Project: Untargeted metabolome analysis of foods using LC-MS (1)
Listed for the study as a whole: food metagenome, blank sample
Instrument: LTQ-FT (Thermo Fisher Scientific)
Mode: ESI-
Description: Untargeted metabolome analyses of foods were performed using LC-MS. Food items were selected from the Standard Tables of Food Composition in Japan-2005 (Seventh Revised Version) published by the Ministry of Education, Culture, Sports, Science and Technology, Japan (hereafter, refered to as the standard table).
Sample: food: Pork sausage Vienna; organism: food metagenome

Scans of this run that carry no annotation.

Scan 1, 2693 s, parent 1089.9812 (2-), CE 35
913.288 6
929.429 4
993.926 6
1041.369 4
1058.966 4
1063.279 26
1064.090 8
1072.230 100
1073.005 7
1231.576 8

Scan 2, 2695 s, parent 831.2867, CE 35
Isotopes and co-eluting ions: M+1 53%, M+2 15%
288.217 7
306.061 100
311.237 9
526.520 35
581.122 8
585.922 11
640.273 9
665.234 19
667.937 7
697.134 13
717.359 7
731.518 15
733.319 15
735.644 26
743.766 22
781.081 11
784.818 12
793.135 17
794.855 33
796.035 11
806.895 11
808.893 28
812.418 33
813.240 19
814.001 17
815.490 18
817.043 43
821.703 14

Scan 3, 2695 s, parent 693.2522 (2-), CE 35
537.318 10
675.523 100
684.464 59
962.599 5

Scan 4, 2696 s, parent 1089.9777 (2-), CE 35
880.648 5
898.589 4
913.616 10
930.021 8
993.469 4
1020.622 5
1026.635 5
1027.310 9
1041.467 5
1046.043 9
1050.899 10
1055.035 5
1059.298 7
1063.172 48
1064.089 29
1071.938 100
1072.568 100
1073.364 10

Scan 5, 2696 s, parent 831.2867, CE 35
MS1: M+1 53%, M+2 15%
253.873 6
289.345 7
306.090 100
393.075 16
471.490 19
502.051 8
576.969 10
651.747 25
659.654 7
676.732 11
700.244 15
703.556 7
734.186 15
736.319 14
742.267 9
755.493 14
766.855 10
768.853 10
770.454 42
788.351 17
794.916 48
796.195 17
806.174 15
808.449 30
810.617 22
813.540 16
814.271 8
817.565 23

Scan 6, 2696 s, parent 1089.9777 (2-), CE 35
1062.911 5
1063.624 5
1071.927 19
1990.319 100

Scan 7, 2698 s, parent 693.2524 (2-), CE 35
293.228 9
537.381 6
670.514 9
675.507 100
684.420 68
943.381 5
961.429 5
1058.503 8

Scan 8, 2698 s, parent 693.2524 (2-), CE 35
407.263 5
670.794 8
675.571 93
676.411 7
684.521 100
1058.243 5

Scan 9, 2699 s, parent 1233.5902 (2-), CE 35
728.461 8
824.502 5
981.606 6
989.708 10
1023.352 4
1036.863 8
1044.921 12
1045.553 13
1053.948 15
1054.552 7
1058.202 4
1063.822 5
1193.853 10
1194.684 4
1202.934 39
1203.635 7
1207.361 8
1211.452 6
1212.157 6
1216.214 100
1217.346 12
1720.504 9
1721.712 7
1962.749 5

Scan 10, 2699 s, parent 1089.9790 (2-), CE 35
913.596 8
993.597 6
1044.079 4
1046.024 6
1050.199 8
1053.835 4
1063.245 15
1064.392 8
1072.131 100
1072.929 22
1074.543 5
1980.809 14

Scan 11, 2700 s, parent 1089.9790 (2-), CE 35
913.621 6
930.468 7
942.693 5
947.643 7
962.457 6
1011.526 8
1037.464 6
1054.323 5
1061.020 7
1063.203 28
1064.166 5
1071.878 100
1072.606 24
1956.189 5

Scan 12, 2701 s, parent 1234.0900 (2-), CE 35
728.728 5
838.226 6
958.226 8
989.799 20
1014.021 5
1023.416 5
1045.049 25
1045.956 15
1054.264 26
1180.178 7
1194.473 21
1203.211 38
1206.982 6
1208.287 5
1209.943 5
1211.952 20
1216.150 100
1217.016 10
1370.545 5
1677.706 4
1703.507 6
1721.884 5

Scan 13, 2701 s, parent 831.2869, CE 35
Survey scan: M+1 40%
275.927 8
306.261 100
307.102 45
353.386 7
365.993 25
453.177 7
521.139 10
524.223 46
623.098 24
695.966 11
714.363 11
717.900 10
735.896 8
766.400 87
780.657 10
787.290 51
788.414 10
795.255 7
796.716 8
800.752 4
809.776 23
812.724 45
813.479 68
814.284 66
815.226 33
816.915 5
823.955 20

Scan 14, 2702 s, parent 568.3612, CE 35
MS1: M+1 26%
508.352 100
509.023 4
550.075 4

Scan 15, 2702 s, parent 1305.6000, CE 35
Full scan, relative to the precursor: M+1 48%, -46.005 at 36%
561.511 5
693.259 35
948.767 12
1045.556 31
1093.885 13
1115.634 6
1126.659 22
1191.698 6
1204.017 43
1222.173 100
1249.013 22
1274.223 6
1275.961 8
1283.969 9
1284.615 73
1285.811 7
1286.473 23
1287.649 85

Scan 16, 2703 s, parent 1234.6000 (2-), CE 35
468.443 6
818.472 5
860.573 4
929.902 5
960.948 4
989.955 4
1014.351 6
1032.861 5
1044.847 22
1045.735 40
1054.613 8
1111.993 9
1120.350 5
1142.678 7
1151.984 5
1170.215 7
1203.348 32
1207.641 7
1208.560 7
1210.553 14
1212.236 11
1213.025 5
1216.357 100
1217.195 15
1540.302 7
1722.000 6
1939.524 5
1965.950 27

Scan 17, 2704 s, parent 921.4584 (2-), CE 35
511.461 4
751.477 9
881.418 6
883.451 5
888.566 7
890.728 20
892.064 5
894.848 10
899.971 4
903.784 100
904.536 40
1279.702 5
1296.696 10
1297.620 4

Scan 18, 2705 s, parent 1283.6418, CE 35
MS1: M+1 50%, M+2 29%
1197.685 10
1233.974 4
1247.612 9
1252.252 5
1265.606 100

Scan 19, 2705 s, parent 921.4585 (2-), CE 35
467.262 6
511.060 11
631.000 5
832.441 9
881.655 7
883.480 7
884.518 10
886.719 4
888.326 6
890.272 8
894.780 21
895.532 5
903.467 100
904.188 75
912.336 6
1278.376 6
1292.560 5
1295.681 7
1296.514 11
1297.626 5
1314.717 5

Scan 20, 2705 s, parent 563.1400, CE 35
284.153 18
285.053 100
286.112 12
417.209 28
517.337 7

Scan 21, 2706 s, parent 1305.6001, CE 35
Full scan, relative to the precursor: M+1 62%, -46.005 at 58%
554.230 11
569.545 23
922.555 24
980.312 15
997.471 10
1074.097 11
1079.567 5
1120.785 87
1215.234 10
1244.519 9
1255.684 17
1260.140 13
1260.995 7
1262.093 20
1265.577 44
1280.153 34
1283.467 47
1286.129 100
1286.756 55
1287.637 8

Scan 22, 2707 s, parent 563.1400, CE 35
284.161 14
285.078 100
286.228 10
417.239 27
517.231 6

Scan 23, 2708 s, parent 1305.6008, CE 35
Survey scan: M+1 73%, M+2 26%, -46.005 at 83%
981.690 11
1027.142 9
1071.572 27
1095.228 8
1207.377 6
1222.641 33
1243.568 6
1251.991 5
1261.731 9
1275.094 13
1280.816 50
1283.386 14
1285.947 100

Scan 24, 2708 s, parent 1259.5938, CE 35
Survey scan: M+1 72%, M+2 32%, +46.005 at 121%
773.464 24
935.581 25
1097.515 100
1241.154 17

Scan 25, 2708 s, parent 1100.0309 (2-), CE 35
774.421 7
922.045 8
926.587 5
937.203 13
946.138 13
962.492 7
1048.786 6
1059.970 8
1067.119 14
1069.065 17
1072.840 10
1077.475 5
1079.759 6
1081.915 100
1082.970 4
1975.301 7
1992.251 25

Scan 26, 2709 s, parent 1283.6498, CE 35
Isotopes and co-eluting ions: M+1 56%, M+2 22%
509.447 5
661.686 6
960.449 6
1005.725 6
1121.641 5
1201.471 4
1239.809 5
1247.333 7
1256.934 7
1261.116 5
1265.481 100
1268.752 11

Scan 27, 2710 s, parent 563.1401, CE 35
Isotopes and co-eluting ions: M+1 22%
284.052 10
285.062 100
286.188 9
417.251 22
418.292 5

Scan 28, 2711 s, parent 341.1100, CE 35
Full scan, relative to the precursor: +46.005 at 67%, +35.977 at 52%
112.904 18
118.906 5
142.924 31
160.993 31
178.901 100
203.066 6
209.082 14
253.188 6
257.105 12
281.035 5
295.256 11
295.873 5
297.120 30
303.258 4
305.063 7
306.100 8
313.227 5
323.020 21
324.233 5

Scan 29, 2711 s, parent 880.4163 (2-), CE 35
678.473 9
757.454 4
853.583 14
862.519 100
1029.281 5
1046.438 13

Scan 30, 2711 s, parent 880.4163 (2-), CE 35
678.562 39
679.444 6
696.414 6
697.472 9
837.251 5
853.676 32
862.461 100
863.165 97
1028.241 14
1029.412 8
1046.426 28
1047.502 12

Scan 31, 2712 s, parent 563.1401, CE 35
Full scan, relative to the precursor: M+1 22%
284.058 13
285.103 100
286.111 17
327.157 7
417.218 22
418.250 6

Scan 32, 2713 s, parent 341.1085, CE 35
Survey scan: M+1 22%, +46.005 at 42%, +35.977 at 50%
100.911 9
119.033 12
142.954 23
161.039 21
178.929 100
209.023 6
265.232 5
269.150 6
281.136 6
284.861 8
293.273 4
295.285 17
297.189 16
298.263 7
304.745 13
306.163 4
313.070 6
321.382 10
323.262 37

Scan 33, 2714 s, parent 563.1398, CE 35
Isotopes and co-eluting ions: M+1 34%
284.019 12
285.048 100
286.157 21
327.283 5
417.119 22
418.230 8

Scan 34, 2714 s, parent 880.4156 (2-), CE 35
678.606 19
853.454 22
862.600 100
1028.412 8
1046.327 16

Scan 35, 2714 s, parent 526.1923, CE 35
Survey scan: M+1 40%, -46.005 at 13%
178.991 19
253.148 5
300.219 30
389.399 5
438.319 18
439.493 4
466.455 5
473.253 6
480.221 100
481.388 5
487.824 4
490.391 11
508.155 10

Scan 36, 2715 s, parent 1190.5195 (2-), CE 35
906.559 5
907.397 7
986.334 4
1003.417 40
1004.243 7
1100.616 5
1147.148 4
1150.740 46
1159.683 84
1160.713 7
1168.809 100
1172.757 24
1297.556 47
1298.597 13
1322.338 4
1332.616 4
1991.435 8

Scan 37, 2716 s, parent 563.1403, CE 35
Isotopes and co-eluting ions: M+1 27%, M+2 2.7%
284.077 13
285.051 100
286.049 21
327.083 7
417.207 25
418.249 8

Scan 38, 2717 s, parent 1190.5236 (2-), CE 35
906.838 4
986.547 6
1003.426 54
1004.442 16
1118.385 7
1133.659 4
1142.005 8
1146.521 17
1150.501 24
1151.406 14
1159.680 82
1160.636 6
1168.865 100
1172.334 13
1173.093 14
1175.126 5
1217.489 8
1297.588 67
1298.514 19

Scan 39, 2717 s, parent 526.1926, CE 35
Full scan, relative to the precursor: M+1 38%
179.101 23
300.232 17
305.888 4
322.160 6
333.754 7
420.476 6
438.383 20
439.250 16
480.247 100
481.904 6
482.514 8
490.041 28
494.269 5
508.399 16
509.085 17

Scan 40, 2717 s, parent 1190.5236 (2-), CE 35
749.634 9
906.484 22
923.398 12
939.592 10
986.806 10
1003.542 76
1047.334 9
1129.040 13
1130.562 9
1137.143 12
1150.330 25
1155.239 8
1159.427 100
1160.282 13
1162.821 5
1165.677 22
1166.774 9
1167.676 33
1168.600 86
1172.557 17
1175.288 19
1217.748 6
1253.599 9
1297.620 83
1332.733 16
1394.369 6
1962.891 6
1997.578 9

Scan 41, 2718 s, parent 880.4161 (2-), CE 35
485.030 4
678.417 33
697.128 7
700.361 11
739.494 9
743.830 6
779.196 10
801.464 10
825.982 4
843.149 17
849.337 7
853.241 19
854.461 5
857.492 12
862.513 100
863.286 6
871.167 7
1016.971 6
1028.258 22
1046.473 18
1047.351 11
1736.698 8

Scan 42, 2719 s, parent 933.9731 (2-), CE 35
455.468 5
811.008 6
873.718 6
890.138 6
895.633 4
897.494 6
902.987 18
903.611 19
904.294 5
912.280 100
913.172 17
916.246 13
1394.690 4

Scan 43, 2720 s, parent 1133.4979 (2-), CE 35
762.430 6
792.457 11
793.456 4
889.293 56
890.382 15
933.420 35
966.811 6
1012.367 5
1025.548 7
1081.543 10
1093.804 9
1102.850 47
1109.795 4
1111.944 43
1114.982 12
1115.737 49
1116.586 7
1200.453 6
1279.388 5
1297.552 100
1298.646 32
1332.472 9
1333.751 6
1935.107 6

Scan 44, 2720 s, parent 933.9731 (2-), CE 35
455.357 5
810.999 8
890.086 17
895.519 5
897.037 13
902.906 20
903.568 24
912.114 100

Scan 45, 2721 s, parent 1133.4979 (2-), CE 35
792.399 16
842.422 5
889.412 63
890.535 8
915.451 9
933.493 50
934.477 6
994.759 6
1025.558 8
1033.556 6
1080.411 8
1093.648 15
1102.372 16
1103.283 4
1111.427 49
1114.661 15
1115.548 66
1118.701 9
1183.607 4
1200.286 13
1253.875 7
1280.711 7
1297.006 9
1297.612 100
1314.522 9
1332.316 10
1972.873 6
1975.494 58

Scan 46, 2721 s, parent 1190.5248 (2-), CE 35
886.965 7
974.184 11
1003.422 48
1004.430 18
1005.550 5
1101.163 7
1116.079 6
1123.924 7
1147.038 5
1151.026 13
1151.626 7
1159.846 67
1160.579 28
1168.971 100
1171.801 25
1172.769 51
1175.235 8
1279.844 6
1297.536 69
1298.495 9
1861.280 6
1975.322 15
1986.092 15

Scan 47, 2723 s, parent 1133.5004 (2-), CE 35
792.428 13
889.322 61
890.537 11
933.444 35
934.414 13
1025.750 7
1034.733 10
1097.646 5
1102.517 10
1111.738 24
1115.790 42
1200.477 5
1217.796 5
1253.978 6
1297.485 72
1298.491 33
1314.248 8
1977.182 100
1991.725 4

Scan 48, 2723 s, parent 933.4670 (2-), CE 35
455.354 6
811.327 10
881.261 8
890.260 14
896.921 7
903.292 43
904.180 6
912.270 100
913.084 8
916.109 8
919.550 5

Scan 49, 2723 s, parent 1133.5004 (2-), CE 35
762.061 5
763.739 5
792.575 11
793.593 7
889.407 35
890.337 24
933.439 24
934.429 26
1025.660 11
1035.284 5
1081.538 6
1094.706 6
1102.828 31
1110.628 7
1111.863 13
1116.073 100
1200.494 5
1201.374 6
1253.261 5
1280.823 6
1297.480 57
1298.440 35
1299.379 17
1315.740 8
1332.693 7
1333.693 9
1394.698 8
1961.380 11

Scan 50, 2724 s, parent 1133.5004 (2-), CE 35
762.645 5
763.319 5
792.081 5
889.465 74
933.367 21
1016.980 7
1025.411 4
1034.523 5
1057.155 4
1088.949 6
1102.552 18
1106.503 5
1111.553 29
1112.366 4
1115.518 48
1118.648 4
1163.374 4
1183.855 7
1200.379 9
1253.584 8
1279.709 6
1297.584 100
1314.694 7
1332.799 9
1842.482 7

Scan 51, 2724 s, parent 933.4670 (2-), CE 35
789.163 9
811.856 6
875.523 6
889.894 10
890.613 5
894.087 5
895.256 4
896.988 19
897.710 8
903.413 42
912.007 100
912.667 37
916.244 19
919.065 14
1195.618 5
